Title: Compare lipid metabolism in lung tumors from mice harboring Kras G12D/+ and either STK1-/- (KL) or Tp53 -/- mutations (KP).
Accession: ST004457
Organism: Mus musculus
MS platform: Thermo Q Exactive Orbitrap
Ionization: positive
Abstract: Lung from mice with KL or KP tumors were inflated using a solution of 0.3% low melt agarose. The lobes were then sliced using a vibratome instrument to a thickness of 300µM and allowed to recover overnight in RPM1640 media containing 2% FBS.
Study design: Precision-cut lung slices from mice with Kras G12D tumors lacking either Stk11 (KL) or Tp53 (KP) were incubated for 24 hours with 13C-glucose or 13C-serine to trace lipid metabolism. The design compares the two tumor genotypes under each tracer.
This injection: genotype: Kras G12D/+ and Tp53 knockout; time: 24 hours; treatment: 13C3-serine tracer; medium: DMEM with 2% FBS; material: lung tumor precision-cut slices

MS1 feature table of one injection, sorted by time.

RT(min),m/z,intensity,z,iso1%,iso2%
17.41,906.757,2.3e6,1,53,16
17.41,603.534,1.1e6,1,56,-
17.41,980.863,6.5e5,1,88,-
17.41,786.659,6.5e5,1,77,-
17.42,732.553,4.1e6,1,49,-
17.42,758.569,2.6e6,1,43,-
17.42,735.572,2.5e6,1,17,-
17.42,760.585,2.2e6,1,57,-
17.42,706.537,2.1e6,1,34,-
17.42,782.569,2.1e6,1,38,-
17.42,813.684,1.6e6,1,46,-
17.42,703.574,1.2e6,1,48,-
17.42,786.600,1.1e6,-,-,-
17.42,718.574,1.0e6,-,-,-
17.42,810.600,9.7e5,-,-,-
17.42,815.699,8.8e5,1,65,-
17.42,811.667,8.5e5,-,-,-
17.42,806.569,6.2e5,-,-,-
17.42,768.553,5.8e5,-,-,-
17.43,1001.835,1.3e6,-,-,-
17.44,531.462,6.5e5,-,-,-
17.44,1004.774,5.6e5,-,-,-
17.44,946.735,1.4e6,-,-,-
17.46,985.898,1.8e6,-,-,-
17.46,836.675,6.9e5,1,64,-
17.47,954.811,1.3e6,-,-,-
17.47,856.740,8.9e5,-,-,-
17.47,966.823,7.8e5,-,-,-
17.48,889.761,8.5e5,-,-,-
17.49,563.576,2.0e6,1,39,-
17.49,957.771,7.8e5,1,41,-
17.49,956.824,7.1e5,-,-,-
17.50,931.763,2.1e6,-,-,-
17.50,905.826,2.0e6,-,-,-
17.50,945.731,2.0e6,-,-,-
17.50,999.740,9.6e5,-,-,-
17.50,967.827,5.6e5,-,-,-
17.51,885.809,5.5e6,-,-,-
17.51,887.816,1.3e6,-,-,-
17.51,1035.907,6.2e5,-,-,-
17.51,956.769,1.3e6,-,-,-
17.51,1474.055,5.7e5,-,-,-
17.52,934.821,1.8e6,1,68,-
17.52,955.814,1.0e6,-,-,-
17.52,1456.026,5.6e5,-,-,-
17.53,931.841,1.0e6,-,-,-
17.53,979.813,8.9e5,-,-,-
17.53,748.680,6.9e5,1,61,-
17.54,762.660,1.6e6,-,-,-
17.54,990.823,9.7e5,-,-,-
17.54,986.901,7.7e5,-,-,-
17.54,1000.743,7.2e5,-,-,-
17.54,867.781,7.1e5,1,66,30
17.55,886.812,1.7e6,-,-,-
17.55,1646.446,5.3e5,-,-,-
17.56,1424.390,1.9e6,-,-,-
17.56,1473.052,7.3e5,-,-,-
17.56,936.828,6.2e5,-,-,-
17.56,940.868,5.9e5,-,-,-
17.57,1425.391,3.0e6,1,111,83
17.57,782.723,2.5e6,-,-,-
17.57,969.730,2.5e6,1,71,-
17.57,984.895,2.3e6,-,-,-
17.57,906.828,1.0e6,1,50,-
17.57,763.663,7.9e5,-,-,-
17.57,888.819,7.8e5,-,-,-
17.57,1649.446,7.7e5,-,-,-
17.57,991.826,7.7e5,-,-,-
17.57,627.534,7.3e5,-,-,-
17.57,1430.387,6.1e5,1,56,-
17.57,694.706,5.9e5,-,-,-
17.59,1429.388,1.0e6,-,-,-
17.59,904.822,7.2e5,-,-,-
17.59,1647.448,6.6e5,1,150,-
17.60,928.832,3.3e6,1,67,-
17.60,952.817,1.6e6,-,-,-
17.60,932.865,9.0e5,-,-,-
17.61,606.618,2.3e6,1,40,15
17.61,978.810,1.3e6,-,-,-
17.61,971.737,6.4e5,-,-,-
17.61,1650.444,6.1e5,1,82,50
17.61,839.825,6.0e5,1,34,-
17.62,783.726,1.2e6,1,33,-
17.62,825.773,8.5e5,-,-,-
17.63,856.775,5.3e6,1,60,19
17.63,930.836,9.0e5,-,-,-
17.63,867.741,5.5e5,-,-,-
17.63,933.868,5.5e5,-,-,-
17.64,589.591,1.5e6,-,-,-
17.64,935.746,1.0e6,-,-,-
17.64,838.821,1.0e6,-,-,-
17.64,875.710,9.8e5,-,-,-
17.64,675.677,7.8e5,-,-,-
17.64,680.633,6.5e5,1,47,-
17.64,952.825,1.9e6,-,-,-
17.64,824.770,1.3e6,-,-,-
17.64,932.767,6.4e5,-,-,-
17.64,907.794,5.9e5,-,-,-
17.65,904.744,1.3e6,-,-,-
17.66,876.713,6.0e5,-,-,-
